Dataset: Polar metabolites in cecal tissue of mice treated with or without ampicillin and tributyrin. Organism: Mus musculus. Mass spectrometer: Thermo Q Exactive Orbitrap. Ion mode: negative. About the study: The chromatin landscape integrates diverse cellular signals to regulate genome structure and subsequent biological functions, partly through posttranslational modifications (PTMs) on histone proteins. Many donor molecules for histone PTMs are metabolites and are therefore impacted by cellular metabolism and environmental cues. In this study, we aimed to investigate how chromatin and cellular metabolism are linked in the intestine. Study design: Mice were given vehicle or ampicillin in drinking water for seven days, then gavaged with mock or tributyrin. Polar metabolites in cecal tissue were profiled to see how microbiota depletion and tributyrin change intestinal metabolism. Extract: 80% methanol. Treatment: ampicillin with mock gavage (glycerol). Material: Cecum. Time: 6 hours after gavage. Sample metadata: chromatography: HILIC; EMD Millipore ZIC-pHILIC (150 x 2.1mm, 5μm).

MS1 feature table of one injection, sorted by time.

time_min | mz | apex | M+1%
14.74 | 483.043 | 1.1e5 | 17
14.74 | 718.218 | 1.0e5 | 32
14.74 | 640.162 | 8.2e4 | 23
14.74 | 583.094 | 7.9e4 | 23
14.74 | 688.172 | 4.4e4 | 31
14.74 | 482.046 | 4.1e4 | -
14.74 | 521.152 | 3.9e4 | -
14.77 | 59.014 | 2.3e5 | -
14.77 | 189.004 | 1.8e5 | -
14.77 | 371.083 | 1.8e5 | -
14.77 | 108.042 | 1.7e5 | -
14.77 | 72.009 | 1.1e5 | -
14.77 | 173.045 | 1.0e5 | -
14.77 | 390.081 | 1.0e5 | -
14.77 | 382.550 | 5.0e4 | -
14.77 | 766.108 | 2.6e5 | 27
14.77 | 762.209 | 4.7e4 | 41
14.77 | 599.068 | 3.7e4 | 37
14.77 | 521.081 | 3.5e4 | -
14.80 | 378.072 | 1.5e5 | -
14.80 | 293.099 | 1.3e5 | -
14.80 | 249.055 | 9.4e4 | -
14.80 | 365.036 | 5.9e4 | -
14.80 | 372.052 | 5.4e4 | -
14.80 | 368.055 | 4.3e4 | -
14.81 | 461.151 | 3.5e5 | 18
14.81 | 850.225 | 1.4e5 | 31
14.81 | 838.134 | 1.2e5 | 32
14.81 | 715.101 | 7.7e4 | 21
14.83 | 393.048 | 8.6e4 | -
14.83 | 131.035 | 7.2e4 | -
14.84 | 530.074 | 1.3e5 | 21
14.84 | 544.070 | 8.8e4 | 19
14.84 | 560.044 | 3.3e4 | -
14.84 | 529.078 | 3.3e4 | -
14.86 | 367.052 | 2.6e5 | -
14.86 | 391.032 | 4.2e4 | -
14.86 | 127.003 | 3.6e4 | -
14.87 | 521.133 | 1.1e5 | -
14.87 | 529.118 | 5.7e4 | 19
14.87 | 679.194 | 4.4e4 | 30
14.89 | 351.057 | 3.4e5 | 15
14.89 | 101.024 | 3.4e5 | -
14.89 | 82.041 | 3.1e5 | -
14.89 | 375.037 | 3.0e5 | 16
14.89 | 112.988 | 2.1e5 | -
14.89 | 113.024 | 1.1e5 | -
14.89 | 342.088 | 5.7e4 | -
14.89 | 174.013 | 4.8e4 | -
14.89 | 61.008 | 3.5e4 | -
14.89 | 357.027 | 3.4e4 | -
14.90 | 675.122 | 1.4e5 | 24
14.90 | 573.091 | 6.3e4 | 28
14.90 | 543.061 | 5.8e4 | -
14.90 | 691.096 | 4.9e4 | 30
14.93 | 142.999 | 3.3e5 | 8
14.93 | 278.998 | 2.2e5 | -
14.93 | 190.036 | 1.9e5 | -
14.93 | 200.025 | 1.5e5 | -
14.93 | 385.062 | 1.4e5 | 16
14.93 | 374.041 | 7.6e4 | -
14.93 | 278.002 | 4.9e4 | -
14.93 | 229.016 | 3.4e4 | -
14.93 | 463.016 | 1.4e5 | 19
14.93 | 462.020 | 7.3e4 | -
14.93 | 504.092 | 6.4e4 | 27
14.93 | 520.066 | 4.2e4 | 13
14.96 | 73.004 | 1.9e5 | -
14.96 | 174.949 | 5.0e4 | -
14.96 | 68.014 | 4.4e4 | -
14.96 | 149.994 | 3.5e4 | -
14.96 | 389.072 | 3.3e4 | -
14.96 | 490.094 | 3.6e5 | 20
14.96 | 489.099 | 8.4e4 | -
14.99 | 193.035 | 1.9e5 | -
14.99 | 272.089 | 1.4e5 | -
14.99 | 288.066 | 1.1e5 | -
14.99 | 102.020 | 1.1e5 | -
14.99 | 421.079 | 8.4e4 | -
14.99 | 344.032 | 3.8e4 | -
14.99 | 123.056 | 3.6e4 | -
14.99 | 377.053 | 3.4e4 | -
15.00 | 651.117 | 1.8e5 | 25
15.00 | 481.101 | 5.7e4 | -
15.00 | 657.126 | 4.8e4 | 21
15.00 | 482.108 | 4.4e4 | 16
15.00 | 673.099 | 3.9e4 | 23
15.02 | 239.077 | 8.7e4 | -
15.02 | 335.065 | 3.7e4 | -
15.03 | 810.246 | 7.6e4 | 34
15.03 | 525.053 | 3.8e4 | 19
15.05 | 90.010 | 3.3e4 | -
15.06 | 796.227 | 2.0e5 | 32
15.06 | 665.175 | 4.0e4 | 26
15.09 | 328.058 | 7.6e4 | -
15.09 | 324.093 | 5.0e4 | -
15.09 | 307.114 | 4.3e4 | -
15.09 | 625.161 | 5.5e4 | 27
15.09 | 818.208 | 5.1e4 | 34
15.09 | 451.090 | 5.0e4 | 18
